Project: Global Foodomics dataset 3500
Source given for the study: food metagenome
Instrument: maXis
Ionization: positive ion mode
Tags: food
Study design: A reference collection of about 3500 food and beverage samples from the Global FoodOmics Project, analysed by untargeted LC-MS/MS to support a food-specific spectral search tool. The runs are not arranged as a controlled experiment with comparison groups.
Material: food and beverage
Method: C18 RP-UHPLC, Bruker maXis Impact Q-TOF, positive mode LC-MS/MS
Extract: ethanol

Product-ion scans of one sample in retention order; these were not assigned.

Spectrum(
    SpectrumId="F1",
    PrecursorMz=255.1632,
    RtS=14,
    ms2=[(84.081,3),(84.959,42),(102.969,13),(110.071,11),(112.921,3),(130.931,21),(140.916,19),(148.942,7),(156.077,3),(157.065,3),(158.927,100),(170.927,3),(170.947,3),(176.939,79),(186.921,6),(188.959,2),(194.949,55),(196.953,3),(204.932,9),(206.965,5),(207.061,3),(208.949,5),(210.951,7),(212.960,6),(214.917,12),(216.953,4),(217.969,2),(218.033,3),(221.079,4),(222.945,13),(231.125,2),(232.929,8),(234.960,7),(250.939,19)]
)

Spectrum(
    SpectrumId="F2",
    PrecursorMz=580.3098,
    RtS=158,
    ms2=[(136.074,22),(226.118,9),(251.109,6),(258.108,5),(263.137,10),(269.124,31),(286.151,9),(295.161,8),(307.102,6),(321.158,5),(373.173,19),(451.276,11),(467.224,19),(563.297,9),(580.312,100)]
)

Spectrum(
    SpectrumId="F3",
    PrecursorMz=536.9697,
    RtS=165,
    ms2=[(70.065,18),(84.081,5),(86.097,9),(129.100,22),(183.146,13),(195.110,6),(197.129,4),(199.107,7),(203.100,9),(211.140,6),(217.117,100),(218.122,11),(226.153,7),(231.097,5),(243.145,5),(244.127,9),(319.090,5),(421.896,6),(452.754,7),(459.923,4),(486.231,7),(497.281,5),(510.781,7),(526.273,6),(535.277,7)]
)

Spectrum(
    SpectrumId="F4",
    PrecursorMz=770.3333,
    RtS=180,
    ms2=[(198.087,13),(199.181,19),(227.174,24),(244.128,29),(296.062,9),(310.100,10),(311.172,15),(313.221,17),(327.129,29),(355.128,10),(377.167,11),(394.177,13),(396.261,15),(424.258,35),(425.104,13),(425.254,9),(428.176,9),(429.159,9),(440.210,16),(446.188,57),(456.174,9),(457.150,8),(544.165,9),(553.297,35),(554.300,12),(559.275,24),(560.274,11),(646.888,15),(647.386,12),(651.274,20),(654.345,10),(655.333,20),(672.358,100),(673.359,51),(768.447,44),(770.336,43)]
)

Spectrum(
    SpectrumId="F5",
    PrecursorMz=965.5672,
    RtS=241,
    ms2=[(183.148,4),(211.144,7),(215.139,3),(308.197,5),(316.186,2),(331.162,1),(391.234,1),(393.285,1),(409.243,3),(421.282,4),(444.246,1),(504.318,1),(522.329,4),(537.305,3),(541.299,2),(545.297,1),(620.340,1),(632.376,2),(638.352,5),(639.355,2),(650.387,7),(651.392,3),(707.410,2),(723.441,2),(733.425,5),(734.422,2),(751.435,25),(752.438,10),(753.438,2),(755.433,3),(852.483,11),(853.487,4),(854.489,1),(947.555,2),(948.554,1),(965.568,100)]
)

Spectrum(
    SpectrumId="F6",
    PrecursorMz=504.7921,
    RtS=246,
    ms2=[(70.065,16),(86.097,8),(101.071,6),(110.071,4),(115.086,8),(129.101,14),(133.061,11),(136.076,12),(169.134,13),(197.129,13),(198.126,10),(213.087,27),(214.153,6),(226.119,62),(227.121,10),(230.114,100),(231.117,14),(242.151,5),(243.137,9),(245.112,5),(256.143,5),(307.179,6),(311.207,5),(325.189,26),(326.190,4),(339.204,28),(340.209,10),(371.195,8),(410.277,6),(438.275,19),(440.252,7),(451.223,4),(468.247,45),(469.251,13),(502.263,5),(502.766,6)]
)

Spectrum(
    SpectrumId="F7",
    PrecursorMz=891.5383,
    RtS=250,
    ms2=[(183.150,2),(211.145,3),(226.120,4),(229.156,9),(243.111,2),(326.210,75),(327.213,15),(339.205,4),(340.164,12),(341.167,2),(356.196,3),(408.228,2),(425.254,9),(436.223,4),(439.294,2),(453.250,54),(454.253,13),(455.255,2),(521.314,3),(538.340,33),(539.342,10),(549.308,6),(550.307,3),(566.335,100),(567.337,32),(568.340,6),(663.387,7),(664.391,2),(778.453,2),(891.539,100)]
)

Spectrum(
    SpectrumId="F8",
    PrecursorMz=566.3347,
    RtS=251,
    ms2=[(70.066,11),(86.097,3),(101.071,2),(116.071,8),(120.081,2),(127.087,4),(129.102,5),(155.082,11),(169.134,100),(170.137,10),(185.165,3),(197.130,48),(198.132,6),(217.133,3),(226.121,5),(226.155,4),(245.130,3),(254.151,4),(263.141,4),(302.151,5),(310.213,6),(311.214,2),(336.205,5),(339.203,3),(339.244,3),(340.164,8),(367.238,5),(393.228,5),(410.256,4),(425.256,3),(453.249,8),(510.806,3),(523.340,3),(538.338,3),(556.292,4),(566.333,3)]
)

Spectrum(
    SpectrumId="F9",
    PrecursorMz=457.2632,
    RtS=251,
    ms2=[(70.066,35),(86.097,25),(101.071,15),(115.087,11),(183.151,21),(198.123,17),(199.182,10),(211.145,22),(226.088,9),(226.120,59),(227.125,9),(229.156,100),(230.160,23),(243.110,26),(251.139,19),(312.169,12),(321.194,10),(323.138,8),(326.210,52),(327.214,12),(339.199,10),(340.164,97),(341.169,15),(348.194,33),(350.183,10),(362.144,13),(400.720,40),(401.220,23),(408.229,13),(408.703,12),(425.253,23),(436.223,11),(447.236,33),(448.244,9),(453.249,86),(454.253,25)]
)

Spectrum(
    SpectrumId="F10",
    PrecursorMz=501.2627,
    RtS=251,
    ms2=[(70.066,22),(120.081,12),(127.087,5),(133.061,12),(136.076,20),(155.083,40),(156.085,3),(183.150,25),(204.140,8),(213.089,29),(214.092,4),(217.135,16),(230.115,100),(231.118,12),(233.130,20),(234.133,3),(240.172,10),(245.130,16),(252.135,15),(261.125,21),(262.128,4),(269.163,5),(301.194,9),(302.152,6),(318.147,4),(329.189,4),(337.226,31),(338.229,6),(365.221,14),(387.207,4),(390.185,6),(399.207,8),(408.196,10),(415.201,4),(476.258,5),(484.296,5)]
)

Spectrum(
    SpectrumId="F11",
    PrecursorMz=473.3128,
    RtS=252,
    ms2=[(70.065,3),(86.097,9),(112.087,10),(115.087,10),(116.071,2),(158.118,64),(159.121,6),(175.120,16),(176.124,2),(186.114,18),(187.119,3),(228.172,3),(229.157,4),(253.168,3),(254.152,2),(271.178,28),(272.182,4),(288.205,4),(314.221,4),(325.191,2),(342.215,8),(360.227,100),(361.229,19),(362.231,2),(414.263,5),(473.312,98)]
)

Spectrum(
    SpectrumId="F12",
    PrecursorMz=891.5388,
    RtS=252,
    ms2=[(211.145,4),(226.120,4),(229.157,9),(243.110,3),(326.210,78),(327.213,15),(328.212,2),(339.205,4),(340.165,12),(341.167,3),(356.196,3),(408.228,3),(425.255,9),(426.258,2),(436.223,4),(439.294,3),(453.250,56),(454.252,13),(455.255,2),(521.313,3),(538.340,33),(539.343,10),(549.308,6),(550.309,4),(566.335,100),(567.338,33),(568.340,6),(663.388,7),(664.392,3),(891.539,95)]
)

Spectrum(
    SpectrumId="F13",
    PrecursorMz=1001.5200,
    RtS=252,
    ms2=[(155.082,1),(183.151,1),(230.115,5),(231.117,1),(233.130,2),(245.130,1),(252.136,1),(261.125,2),(337.226,7),(338.229,1),(365.222,10),(366.224,2),(399.207,1),(408.194,2),(440.254,1),(484.297,1),(505.249,2),(512.291,2),(528.288,1),(562.270,2),(577.304,2),(594.330,26),(595.333,8),(596.336,2),(609.344,1),(741.400,5),(742.402,2),(744.415,3),(745.418,2),(772.411,10),(773.413,4),(774.416,1),(838.454,1),(984.495,3),(985.498,1),(1001.520,100)]
)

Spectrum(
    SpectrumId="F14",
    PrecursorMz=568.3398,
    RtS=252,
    ms2=[(70.066,10),(86.096,2),(112.088,2),(116.070,6),(120.079,2),(127.087,4),(129.102,4),(155.083,12),(169.134,100),(170.138,11),(185.167,4),(197.130,53),(198.133,6),(217.135,4),(226.157,4),(245.130,3),(254.152,4),(263.141,3),(302.152,3),(310.214,7),(311.214,3),(336.207,4),(339.242,2),(367.238,4),(393.228,6),(410.254,4),(413.239,2),(510.806,3),(523.341,4),(556.291,4),(568.340,10)]
)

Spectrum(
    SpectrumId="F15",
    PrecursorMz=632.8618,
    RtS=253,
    ms2=[(70.066,20),(72.082,19),(86.097,22),(116.071,59),(127.087,12),(155.082,37),(169.135,69),(181.098,64),(185.166,20),(197.130,44),(199.109,83),(209.094,100),(227.104,51),(245.131,12),(280.168,80),(281.171,12),(302.152,16),(308.163,37),(326.174,37),(336.205,13),(385.226,14),(393.251,48),(394.255,12),(410.256,29),(411.261,14),(421.249,27),(439.259,22),(467.278,15),(470.279,12),(478.269,23),(496.280,12),(556.292,17),(568.340,15),(568.841,12),(573.320,26),(632.862,36)]
)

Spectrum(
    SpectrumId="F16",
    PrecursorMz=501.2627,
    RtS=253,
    ms2=[(70.066,19),(120.081,11),(127.087,4),(133.061,13),(136.076,19),(155.082,37),(156.085,3),(183.150,24),(184.154,3),(204.140,7),(213.089,27),(217.135,15),(230.115,100),(231.119,12),(233.130,21),(234.133,4),(240.173,9),(245.130,15),(252.136,15),(261.125,21),(262.128,3),(269.163,4),(301.193,8),(302.153,5),(318.147,4),(329.191,4),(337.226,31),(338.229,6),(365.222,13),(387.207,4),(390.186,5),(399.206,8),(408.195,10),(415.202,4),(476.259,4),(484.297,5)]
)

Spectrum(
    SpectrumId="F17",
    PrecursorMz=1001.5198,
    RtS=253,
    ms2=[(155.082,1),(183.151,1),(230.115,6),(233.130,2),(245.131,1),(252.137,1),(261.125,2),(337.227,8),(338.229,2),(365.222,13),(366.225,3),(390.185,1),(399.207,1),(408.197,2),(440.254,2),(484.296,1),(505.249,2),(512.291,2),(528.286,1),(562.271,2),(577.304,2),(594.330,29),(595.334,9),(596.335,2),(609.345,1),(741.400,5),(742.403,2),(744.416,4),(745.418,1),(772.411,11),(773.414,5),(774.418,1),(838.453,1),(984.494,3),(985.498,2),(1001.520,100)]
)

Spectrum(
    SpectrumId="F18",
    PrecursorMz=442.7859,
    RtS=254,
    ms2=[(70.066,27),(86.096,20),(101.071,12),(115.088,12),(129.066,5),(136.076,12),(154.160,7),(183.150,19),(193.135,5),(198.126,21),(200.141,6),(211.146,19),(215.141,6),(226.083,7),(226.120,72),(227.122,7),(229.156,100),(230.159,12),(243.112,15),(261.158,6),(295.143,9),(308.163,6),(312.169,21),(321.195,13),(323.139,8),(326.210,37),(327.211,6),(339.170,6),(339.205,22),(340.165,95),(341.165,10),(356.199,5),(401.288,7),(408.228,19),(425.255,26),(436.225,13)]
)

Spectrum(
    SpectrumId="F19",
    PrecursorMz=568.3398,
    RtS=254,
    ms2=[(70.066,12),(86.097,3),(116.072,8),(120.080,4),(127.087,3),(129.102,11),(136.076,3),(155.083,11),(169.135,100),(170.138,11),(185.166,3),(197.129,39),(198.132,6),(217.134,6),(226.120,3),(226.158,4),(230.117,4),(245.130,4),(254.153,3),(263.140,3),(302.153,4),(310.211,6),(311.216,3),(336.206,6),(339.249,3),(340.158,3),(360.193,3),(365.229,3),(367.241,4),(368.233,2),(393.225,5),(410.254,4),(453.245,3),(523.340,5),(556.295,4),(568.341,9)]
)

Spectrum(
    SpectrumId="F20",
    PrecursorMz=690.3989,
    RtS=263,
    ms2=[(70.065,4),(116.070,5),(183.148,6),(197.128,3),(211.143,8),(213.123,100),(214.126,12),(308.196,3),(312.192,3),(409.246,2),(633.855,14),(634.359,11),(634.859,5),(638.352,4),(650.388,2),(690.399,3)]
)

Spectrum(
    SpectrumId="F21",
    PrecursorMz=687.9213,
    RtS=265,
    ms2=[(70.065,4),(116.069,6),(169.132,2),(183.149,7),(197.128,3),(211.143,8),(213.123,100),(214.126,12),(308.196,4),(312.194,3),(409.246,2),(527.799,3),(633.857,17),(634.358,10),(634.860,3),(638.351,4)]
)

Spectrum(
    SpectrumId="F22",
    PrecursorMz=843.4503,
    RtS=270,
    ms2=[(116.069,90),(136.074,61),(217.120,100),(226.117,26),(230.111,42),(235.143,73),(245.128,40),(263.137,58),(280.201,20),(308.197,57),(331.162,33),(340.162,41),(360.192,17),(365.219,22),(391.234,67),(409.244,43),(426.271,20),(453.245,32),(519.295,27),(537.302,64),(538.306,20),(578.299,16),(594.321,23),(594.365,16),(620.342,19),(638.350,62),(639.354,21),(700.361,29),(700.857,29),(735.407,33),(736.400,16),(753.414,55),(754.412,20),(756.899,28),(757.403,22),(816.429,20)]
)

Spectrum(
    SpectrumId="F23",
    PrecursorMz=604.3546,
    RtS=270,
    ms2=[(70.065,9),(86.094,5),(116.071,10),(120.079,10),(129.103,22),(136.073,12),(155.095,5),(169.133,17),(197.127,25),(198.130,6),(212.099,6),(213.123,100),(214.128,15),(226.119,11),(226.157,5),(229.155,5),(230.116,11),(256.148,7),(284.140,8),(296.191,7),(297.203,6),(298.174,7),(332.196,11),(340.163,15),(380.719,6),(392.242,5),(395.266,6),(397.248,5),(425.255,6),(453.248,20),(454.249,6),(538.336,13),(549.311,5),(550.326,5),(566.328,31),(567.334,10)]
)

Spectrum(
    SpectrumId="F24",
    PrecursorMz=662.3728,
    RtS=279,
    ms2=[(70.065,4),(86.096,4),(120.080,4),(129.102,3),(148.060,4),(171.111,3),(181.096,3),(197.128,6),(199.107,5),(209.091,5),(245.112,100),(246.115,13),(296.196,6),(297.187,7),(297.686,4),(298.177,18),(299.181,4),(342.181,12),(345.713,4),(355.162,6),(369.251,6),(395.263,4),(397.244,26),(398.249,5),(427.268,6),(455.265,12),(456.268,4),(468.318,3),(472.292,5),(478.305,3),(496.311,23),(497.319,8),(555.327,5),(583.324,23),(584.328,8),(593.368,5)]
)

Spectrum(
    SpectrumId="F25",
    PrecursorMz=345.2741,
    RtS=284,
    ms2=[(84.080,99),(85.083,6),(97.103,5),(107.088,5),(112.073,5),(121.099,12),(129.100,14),(130.085,100),(131.091,10),(147.111,54),(163.149,7),(264.233,35),(265.235,11),(281.257,4),(282.240,5),(327.264,93),(328.265,15)]
)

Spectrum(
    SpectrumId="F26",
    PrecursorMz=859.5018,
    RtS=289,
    ms2=[(136.074,12),(169.133,41),(183.148,12),(197.128,33),(211.143,18),(212.102,14),(213.086,12),(230.112,43),(231.170,27),(240.098,18),(241.082,13),(258.108,53),(310.212,18),(338.134,15),(355.161,14),(409.208,17),(437.204,29),(441.307,27),(454.231,17),(559.329,14),(567.314,21),(615.872,24),(616.370,18),(672.413,12),(672.916,12),(730.952,40),(731.453,38),(731.955,20),(744.420,15),(744.924,13),(800.962,14),(801.465,15),(850.496,35),(850.998,37),(851.500,24),(859.504,100)]
)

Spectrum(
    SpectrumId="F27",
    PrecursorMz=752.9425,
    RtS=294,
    ms2=[(70.065,2),(126.055,4),(183.149,2),(195.112,4),(197.129,3),(211.143,4),(263.139,42),(264.141,7),(296.197,2),(308.196,4),(360.192,100),(361.194,22),(362.198,3),(409.247,3),(459.257,2),(537.303,2),(638.352,5),(650.390,2),(733.424,2),(751.435,7)]
)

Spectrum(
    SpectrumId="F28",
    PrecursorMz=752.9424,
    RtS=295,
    ms2=[(70.065,4),(126.055,3),(136.075,2),(183.149,3),(195.112,4),(197.128,3),(211.144,5),(263.138,51),(264.142,8),(296.197,2),(308.199,4),(360.191,100),(361.195,23),(362.197,3),(409.242,4),(459.259,3),(537.304,2),(638.351,5),(639.351,2),(650.388,2),(751.437,7)]
)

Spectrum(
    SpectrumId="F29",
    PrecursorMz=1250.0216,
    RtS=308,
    ms2=[(227.103,25),(245.113,100),(246.116,11),(249.128,5),(296.197,8),(308.197,5),(326.172,19),(340.161,4),(342.180,12),(355.161,8),(373.171,7),(409.248,5),(427.273,5),(455.264,19),(472.291,8),(475.223,58),(476.226,13),(555.331,10),(583.325,81),(584.325,25),(585.330,5),(638.352,13),(682.394,6),(827.429,25),(828.432,13),(838.433,8),(838.936,6),(908.493,5),(933.542,4),(944.508,6),(945.010,7),(1032.610,16),(1033.611,8),(1057.540,15),(1058.547,9),(1157.611,4)]
)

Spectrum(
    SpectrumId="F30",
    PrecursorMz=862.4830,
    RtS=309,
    ms2=[(70.065,4),(86.096,4),(136.074,3),(169.133,19),(183.148,8),(197.128,5),(211.144,11),(231.170,17),(263.138,3),(324.231,5),(338.134,17),(339.137,4),(409.207,17),(410.213,4),(437.202,30),(438.206,7),(441.308,13),(442.310,4),(461.267,3),(473.275,12),(550.287,11),(551.291,5),(607.311,7),(615.870,3),(631.341,4),(711.391,3),(731.457,4),(735.914,4),(736.412,5),(736.913,3),(741.945,3),(792.456,3),(792.948,3),(812.440,5),(812.944,3),(862.484,100)]
)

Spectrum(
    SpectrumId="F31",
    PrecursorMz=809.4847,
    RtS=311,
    ms2=[(120.079,5),(126.053,2),(183.147,2),(195.113,3),(211.143,4),(217.134,4),(245.126,7),(279.171,6),(308.194,2),(342.180,6),(360.191,4),(376.223,16),(377.226,4),(409.244,2),(473.277,100),(474.280,33),(475.280,7),(572.344,3),(573.349,3),(638.353,5),(650.389,2),(751.439,6),(752.435,3)]
)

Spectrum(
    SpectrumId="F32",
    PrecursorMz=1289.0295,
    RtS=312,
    ms2=[(199.107,7),(227.102,33),(245.127,3),(249.125,6),(296.197,4),(298.176,4),(326.171,31),(327.174,5),(342.181,6),(409.244,4),(427.272,4),(455.265,13),(456.266,3),(472.291,6),(475.222,100),(476.225,21),(477.222,6),(555.328,6),(583.324,54),(584.327,19),(585.269,4),(585.331,4),(603.281,7),(638.351,9),(682.393,4),(809.419,5),(887.968,12),(888.467,10),(888.971,6),(908.488,5),(933.541,4),(1032.609,13),(1033.614,7),(1057.540,28),(1058.542,14),(1059.548,6)]
)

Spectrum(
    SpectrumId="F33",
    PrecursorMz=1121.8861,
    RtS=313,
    ms2=[(86.096,48),(120.080,68),(136.075,71),(169.133,93),(185.164,59),(197.128,100),(211.145,41),(213.159,69),(231.170,77),(258.108,52),(292.130,55),(310.211,88),(421.172,65),(441.308,99),(475.222,44),(583.325,43),(615.872,50),(730.952,97),(731.455,95),(731.955,40),(743.745,54),(744.081,61),(744.413,40),(793.103,42),(830.466,40),(830.799,48),(831.136,40),(868.491,41),(868.827,38),(1008.216,43),(1008.548,69),(1008.882,65),(1009.215,45),(1094.677,58),(1095.681,39),(1115.614,37)]
)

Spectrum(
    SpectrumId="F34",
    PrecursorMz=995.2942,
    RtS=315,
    ms2=[(136.075,19),(150.058,15),(169.133,15),(185.164,16),(197.128,20),(199.107,23),(213.159,30),(227.102,63),(249.127,26),(296.196,26),(308.197,16),(326.171,43),(340.161,17),(342.181,29),(376.223,15),(391.232,14),(395.266,14),(409.245,17),(453.245,14),(455.265,36),(472.293,15),(475.223,95),(476.225,23),(537.303,20),(555.331,15),(583.325,100),(584.327,34),(620.343,20),(638.352,40),(639.356,14),(809.419,16),(842.790,13),(908.492,23),(944.511,25),(945.011,29),(945.516,17)]
)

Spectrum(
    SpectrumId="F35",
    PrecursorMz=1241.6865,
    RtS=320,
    ms2=[(245.112,100),(261.123,15),(340.162,17),(441.308,39),(455.265,15),(583.323,55),(584.325,20),(638.349,16),(649.321,26),(649.822,19),(722.852,15),(723.356,15),(730.955,34),(731.457,28),(734.376,30),(734.877,20),(779.398,18),(807.911,27),(808.411,20),(827.431,34),(828.432,15),(864.452,38),(864.954,28),(865.455,21),(920.991,26),(921.493,26),(921.993,16),(1032.611,15),(1033.611,15),(1094.669,17),(1131.078,26),(1131.576,38),(1132.079,22),(1151.697,29),(1152.696,17),(1241.689,28)]
)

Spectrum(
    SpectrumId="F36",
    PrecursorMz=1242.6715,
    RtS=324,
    ms2=[(197.129,8),(199.108,8),(227.102,36),(249.126,7),(296.197,10),(308.196,7),(326.170,33),(340.160,16),(342.180,10),(395.265,7),(409.245,11),(453.242,8),(455.265,14),(475.221,100),(476.225,28),(537.300,10),(583.324,65),(584.325,21),(603.280,12),(638.351,32),(639.356,11),(682.387,7),(772.401,9),(818.430,22),(818.932,16),(819.436,10),(933.542,10),(1032.611,29),(1033.611,13),(1034.612,8),(1057.540,40),(1058.542,21),(1059.541,11),(1137.097,7),(1183.622,11),(1184.622,9)]
)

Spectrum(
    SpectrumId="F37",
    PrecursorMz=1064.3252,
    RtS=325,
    ms2=[(120.080,22),(197.129,18),(199.107,18),(226.118,23),(227.101,63),(230.111,18),(249.126,26),(296.194,29),(299.135,21),(326.172,50),(340.160,41),(342.183,23),(365.216,17),(412.215,19),(430.232,26),(453.246,31),(455.265,25),(472.290,17),(475.222,100),(476.223,29),(529.299,32),(537.299,17),(583.323,83),(584.331,32),(609.334,22),(638.352,29),(639.354,18),(674.346,15),(692.366,27),(776.430,15),(908.489,17),(933.536,18),(1032.609,49),(1033.614,24),(1057.545,34),(1058.542,24)]
)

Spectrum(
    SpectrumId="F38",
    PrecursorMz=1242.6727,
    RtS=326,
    ms2=[(197.125,11),(199.106,14),(211.142,12),(226.119,12),(227.103,40),(249.126,11),(251.153,15),(296.198,13),(308.198,13),(326.171,36),(340.159,30),(364.235,25),(395.264,11),(409.244,17),(455.259,13),(457.268,27),(475.221,100),(476.223,27),(537.300,15),(583.325,74),(584.324,29),(638.350,38),(639.352,13),(682.392,12),(730.953,11),(772.399,12),(818.436,29),(818.934,24),(1032.611,33),(1033.623,17),(1057.546,41),(1058.546,26),(1059.538,11),(1137.590,12),(1151.686,11),(1183.629,14)]
)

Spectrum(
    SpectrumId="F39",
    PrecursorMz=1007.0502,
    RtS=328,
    ms2=[(150.057,14),(197.127,12),(199.107,19),(201.122,28),(226.117,17),(227.102,64),(249.126,22),(296.197,15),(300.191,49),(312.168,12),(326.171,48),(340.161,45),(342.180,19),(365.219,14),(409.242,14),(425.252,15),(453.245,34),(455.263,29),(463.254,24),(472.291,14),(475.223,100),(476.226,21),(537.303,12),(583.323,87),(584.326,31),(609.341,14),(638.351,31),(639.352,13),(707.376,18),(809.419,20),(834.468,14),(908.488,23),(933.542,20),(934.541,13),(968.023,14),(968.525,24)]
)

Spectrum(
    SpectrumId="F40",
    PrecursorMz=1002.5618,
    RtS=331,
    ms2=[(120.081,25),(136.076,21),(169.133,17),(183.147,20),(197.128,25),(199.107,30),(201.123,31),(217.132,15),(226.118,26),(227.102,72),(299.137,15),(300.192,50),(326.171,59),(340.163,53),(342.182,27),(365.220,15),(391.234,16),(453.247,42),(454.240,19),(455.266,39),(457.266,74),(458.272,21),(463.255,30),(472.293,16),(475.221,23),(583.323,100),(584.328,41),(609.336,19),(620.341,18),(638.351,48),(707.379,16),(809.423,17),(908.485,25),(933.539,22),(968.025,24),(968.522,25)]
)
